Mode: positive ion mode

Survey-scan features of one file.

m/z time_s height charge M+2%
411.367 718 1.2e1 - -
149.957 718 7.6e0 - -
151.101 718 6.1e0 - -
572.445 719 8.1e0 - -
171.989 719 8.0e0 - -
440.360 720 2.9e1 - -
111.984 720 1.4e1 - -
258.903 720 1.0e1 - -
113.020 720 2.2e1 - -
101.074 720 8.0e0 - -
437.344 720 6.1e0 - -
287.898 720 2.0e0 - -
115.968 721 2.9e1 - -
394.348 721 8.1e0 - -
146.980 722 6.9e0 - -
102.011 722 3.0e0 - -
152.984 722 3.0e0 - -
110.021 722 3.4e1 - -
117.964 722 1.6e1 - -
243.889 722 1.5e1 - -
145.959 722 1.4e1 - -
169.977 722 1.1e1 - -
467.354 722 1.0e1 - -
102.094 722 6.1e0 - -
498.374 723 2.0e1 - -
414.798 723 2.0e0 - -
573.459 723 6.1e0 - -
128.951 724 2.2e1 - -
171.994 724 9.1e0 - -
102.131 724 6.1e0 - -
616.455 724 4.1e0 - -
143.962 724 3.4e1 - -
130.968 724 2.0e1 - -
137.965 724 1.1e1 - -
114.019 724 7.1e0 - -
127.964 725 4.1e0 - -
241.891 725 3.3e1 - -
497.343 726 3.3e1 - -
117.960 726 1.3e1 - -
195.994 726 3.0e0 - -
511.371 726 5.1e0 - -
149.021 726 4.1e0 - -
121.960 726 3.0e0 - -
182.975 727 3.3e1 - -
101.505 727 8.4e0 - -
291.252 727 1.2e1 - -
350.318 727 9.1e0 - -
101.078 728 7.1e0 - -
100.016 728 1.1e1 - -
119.964 728 2.0e0 - -
296.150 728 2.0e0 - -
321.902 729 3.0e0 - -
366.324 731 2.9e1 - -
380.338 731 2.4e1 - -
349.301 731 1.6e1 - -
313.246 731 1.5e1 - -
158.003 731 1.2e1 - -
289.884 731 4.1e0 - -
403.292 731 3.0e0 - -
114.975 731 1.0e1 - -
109.516 731 6.1e0 - -
102.507 731 4.1e0 - -
379.318 732 2.0e1 - -
113.018 733 2.3e1 - -
140.952 733 1.3e1 - -
153.959 733 8.1e0 - -
352.308 733 6.1e0 - -
523.372 733 1.1e1 - -
274.874 734 5.1e0 - -
102.511 734 3.4e0 - -
182.975 734 3.5e1 - -
241.886 734 2.9e1 - -
113.517 734 4.1e0 - -
497.350 735 2.5e1 - -
125.969 735 1.4e1 - -
245.893 736 7.1e0 - -
354.925 736 4.1e0 - -
103.514 736 3.0e0 - -
243.889 736 2.2e1 - -
100.015 736 1.5e1 - -
137.969 736 8.1e0 - -
102.126 737 5.5e0 - -
102.090 737 5.2e0 - -
101.009 737 8.9e0 - -
236.933 738 3.0e0 - -
165.992 738 2.3e1 - -
195.993 738 8.1e0 - -
102.507 738 4.1e0 - -
140.995 739 2.6e1 - -
169.983 739 1.1e1 - -
101.967 739 5.1e0 - -
186.968 739 3.3e1 - -
278.902 739 3.0e0 - -
117.965 740 1.5e1 - -
101.012 740 9.1e0 - -
112.962 740 9.1e0 - -
110.976 740 7.1e0 - -
259.887 740 4.1e0 - -
112.149 740 2.0e0 - -
109.522 741 6.1e0 - -
340.352 741 4.1e0 - -
128.950 741 1.7e1 - -
101.070 741 1.1e1 - -
158.004 742 1.0e1 - -
190.981 742 4.1e0 - -
146.988 742 3.0e0 - -
103.960 742 2.0e0 - -
117.961 742 1.0e1 - -
149.026 742 5.1e0 - -
102.512 742 5.1e0 - -
117.955 743 1.3e1 - -
108.963 743 6.1e0 - -
112.971 743 6.1e0 - -
113.900 743 2.0e0 - -
111.830 743 2.0e0 - -
156.969 743 6.9e0 - -
101.505 743 6.5e0 - -
241.892 744 2.9e1 - -
243.888 744 2.2e1 - -
109.971 744 4.1e0 - -
111.984 745 1.0e1 - -
163.995 745 1.0e1 - -
512.424 745 1.0e1 - -
101.964 745 3.0e0 - -
130.009 746 6.4e0 - -
124.958 746 5.4e0 - -
178.996 746 8.1e0 - -
114.975 746 6.5e0 - -
524.346 746 3.0e0 - -
102.126 747 4.3e0 - -
117.931 747 3.0e0 - -
139.474 747 2.0e0 - -
115.966 748 2.7e1 - -
313.911 748 9.1e0 - -
223.996 748 1.9e1 - -
145.960 748 1.4e1 - -
241.888 749 2.9e1 - -
149.029 749 2.3e1 - -
314.899 749 5.1e0 - -
522.355 750 3.0e1 - -
157.087 750 3.0e0 - -
140.999 750 2.7e1 - -
142.997 750 1.4e1 - -
215.892 751 3.0e0 - -
124.968 751 7.2e0 - -
112.980 751 4.2e0 - -
391.814 751 4.1e0 - -
111.634 752 3.0e0 - -
203.004 753 3.0e0 - -
117.959 754 1.4e1 - -
471.269 754 3.0e0 - -
110.521 754 7.1e0 - -
267.874 755 2.1e0 - -
180.988 755 2.0e0 - -
100.013 755 1.6e1 - -
154.970 755 1.6e1 - -
149.026 756 2.4e1 - -
468.387 756 1.3e1 - -
117.962 756 1.2e1 - -
187.981 756 6.8e0 - -
205.098 756 6.1e0 - -
181.992 756 4.1e0 - -
160.977 756 4.1e0 - -
129.948 756 4.1e0 - -
139.472 756 2.0e0 - -
102.032 757 7.1e0 - -
138.976 757 7.3e0 - -
176.966 757 3.0e0 - -
111.522 758 3.4e1 - -
113.017 758 2.6e1 - -
293.885 758 5.9e0 - -
102.095 758 3.0e0 - -
284.920 758 1.2e1 - -
495.402 758 6.6e0 - -
512.408 759 1.4e1 - -
236.942 759 4.1e0 - -
276.078 759 3.0e0 - -
517.372 759 1.0e1 - -
146.981 759 6.1e0 - -
128.957 760 1.9e1 - -
142.987 760 1.4e1 - -
279.157 760 6.1e0 - -
108.021 760 4.8e0 - -
112.519 760 3.2e1 - -
126.968 761 1.0e1 - -
166.961 761 4.1e0 - -
101.072 761 1.2e1 - -
187.987 761 6.1e0 - -
103.964 761 2.0e0 - -
114.969 762 1.2e1 - -
142.993 762 1.1e1 - -
180.004 762 5.1e0 - -
473.153 762 2.0e0 - -
165.988 763 2.4e1 - -
243.892 764 2.0e1 - -
140.958 764 1.4e1 - -
112.761 764 3.0e0 - -
410.378 764 4.1e0 - -
130.005 764 3.0e0 - -
473.356 765 2.2e1 - -
138.989 765 1.1e1 - -
149.985 765 6.5e0 - -
279.169 765 5.1e0 - -
101.959 765 4.1e0 - -
115.967 765 3.2e1 - -
111.618 765 4.1e0 - -
108.022 765 3.8e0 - -
483.804 765 3.0e0 - -
184.007 765 2.0e0 - -
155.976 766 5.1e0 - -
141.987 766 3.2e1 - -
140.953 766 1.0e1 - -
112.482 766 5.1e0 - -
600.450 766 2.0e0 - -
223.991 767 2.3e1 - -
128.954 767 2.0e1 - -
100.011 767 1.7e1 - -
338.274 767 4.1e0 - -
101.509 767 1.1e1 - -
385.305 768 1.6e1 - -
347.870 768 2.0e0 - -
241.889 768 3.1e1 - -
137.968 768 1.5e1 - -
474.337 768 9.1e0 - -
285.915 768 6.1e0 - -
248.882 769 2.0e0 - -
178.998 770 1.2e1 - -
110.932 770 2.0e0 - -
101.012 771 1.5e1 - -
101.069 771 1.5e1 - -
181.989 771 6.9e0 - -
199.993 772 4.1e0 - -
109.527 772 4.1e0 - -
243.893 772 2.1e1 - -
142.994 772 1.6e1 - -
114.018 772 1.0e1 - -
169.979 772 7.1e0 - -
286.905 772 5.2e0 - -
270.891 772 4.1e0 - -
291.904 772 4.1e0 - -
116.969 772 2.0e0 - -
223.993 773 2.2e1 - -
313.904 773 1.0e1 - -
363.329 773 1.0e1 - -
146.978 773 4.1e0 - -
385.292 773 1.8e1 - -
112.975 773 9.8e0 - -
137.971 774 1.4e1 - -
110.522 774 7.1e0 - -
102.511 774 5.1e0 - -
109.973 774 3.0e0 - -
100.013 775 1.6e1 - -
117.960 775 1.2e1 - -
111.975 775 1.0e1 - -
151.976 775 6.1e0 - -
614.492 775 5.1e0 - -
111.798 775 3.0e0 - -
147.944 775 3.0e0 - -
241.889 776 3.2e1 - -
140.998 776 3.6e1 - -
429.313 776 1.3e1 - -
576.568 776 2.0e0 - -
256.922 777 1.1e1 - -
187.991 777 4.1e0 - -
113.103 777 3.0e0 - -
115.968 778 2.8e1 - -
385.296 778 1.2e1 - -
111.823 778 2.0e0 - -
125.965 778 1.2e1 - -
100.080 778 4.1e0 - -
468.368 778 3.0e0 - -
130.966 779 9.1e0 - -
526.412 779 4.1e0 - -
288.906 779 2.0e0 - -
100.013 780 1.6e1 - -
108.960 780 6.1e0 - -
109.520 780 7.1e0 - -
639.156 780 3.0e0 - -
284.919 781 1.9e1 - -
100.954 781 3.6e0 - -
130.972 781 1.7e1 - -
102.126 781 8.1e0 - -
131.532 781 3.0e0 - -
114.532 781 2.0e0 - -
174.954 782 4.1e0 - -
430.342 782 4.1e0 - -
181.978 782 3.0e0 - -
243.889 782 2.8e1 - -
385.293 782 1.2e1 - -
167.992 782 6.6e0 - -
127.966 782 5.1e0 - -
241.886 783 3.4e1 - -
244.896 783 8.2e0 - -
108.023 783 6.1e0 - -
531.400 783 5.1e0 - -
137.964 784 1.2e1 - -
117.962 784 1.4e1 - -
178.992 784 1.3e1 - -
101.014 784 9.1e0 - -
138.970 784 8.6e0 - -
303.899 784 4.1e0 - -
112.520 785 3.4e1 - -
142.992 785 1.4e1 - -
389.809 785 4.9e0 - -
114.015 785 1.0e1 - -
634.464 785 3.0e0 - -
108.967 786 6.1e0 - -
112.969 786 6.1e0 - -
140.466 786 5.1e0 - -
874.473 787 2.0e0 - -
137.969 788 1.4e1 - -
241.889 788 3.3e1 - -
115.113 788 3.0e0 - -
397.787 788 2.0e0 - -
110.524 789 4.1e0 - -
354.919 789 4.1e0 - -
101.012 790 1.0e1 - -
101.966 790 7.8e0 - -
102.134 790 6.1e0 - -
287.892 790 3.0e0 - -
158.967 791 3.5e1 - -
100.014 791 1.5e1 - -
570.467 791 8.1e0 - -
149.961 791 5.1e0 - -
495.854 791 2.0e0 - -
159.967 792 6.1e0 - -
114.973 792 4.1e0 - -
279.143 792 3.0e0 - -
195.996 793 8.1e0 - -
131.533 793 3.0e0 - -
790.581 793 2.0e0 - -
284.915 793 1.4e1 - -
101.970 793 6.0e0 - -
113.092 793 3.0e0 - -
142.991 794 1.7e1 - -
101.007 794 1.0e1 - -
130.968 794 8.4e0 - -
159.961 794 6.6e0 - -
357.829 794 2.0e0 - -
202.998 795 4.2e0 - -
145.960 795 2.9e1 - -
101.509 795 1.0e1 - -
102.511 795 4.1e0 - -
553.406 795 3.0e0 - -
483.277 796 5.1e0 - -
114.015 797 1.1e1 - -
110.520 797 6.9e0 - -
128.029 798 3.0e0 - -
112.520 798 2.5e1 - -
137.963 798 1.1e1 - -
153.957 798 9.1e0 - -
242.891 798 9.1e0 - -
149.025 798 4.5e0 - -
100.014 799 2.6e1 - -
536.184 799 1.2e1 - -
146.957 799 3.0e0 - -
125.971 800 1.4e1 - -
101.505 800 9.1e0 - -
286.913 800 7.1e0 - -
381.090 800 3.0e0 - -
130.962 800 1.1e1 - -
102.127 800 1.0e1 - -
185.990 800 1.0e1 - -
580.183 800 5.1e0 - -
271.102 801 7.1e0 - -
505.265 801 1.3e1 - -
101.965 801 1.2e1 - -
127.973 801 5.1e0 - -
243.889 802 3.6e1 - -
154.974 802 2.1e1 - -
116.980 802 3.0e0 - -
126.977 802 4.6e0 - -
186.981 803 3.4e1 - -
100.956 803 1.1e1 - -
101.071 804 1.1e1 - -
213.891 804 6.1e0 - -
108.958 804 4.1e0 - -
199.177 804 3.0e0 - -
111.121 805 6.5e0 - -
146.987 805 5.1e0 - -
112.961 805 7.1e0 - -
484.259 805 5.1e0 - -
113.515 805 3.0e0 - -
834.602 805 2.0e0 - -
140.959 806 1.8e1 - -
111.880 806 3.0e0 - -
467.291 806 3.0e0 - -
130.967 806 9.4e0 - -
110.888 806 2.0e0 - -
144.984 807 1.4e1 - -
290.612 807 1.3e1 - -
157.991 807 5.1e0 - -
243.892 807 3.0e1 - -
282.916 807 1.0e1 - -
114.979 808 7.1e0 - -
109.520 808 5.1e0 - -
542.194 808 5.1e0 - -
288.905 808 8.1e0 - -
102.511 808 6.1e0 - -
156.988 809 1.6e1 - -
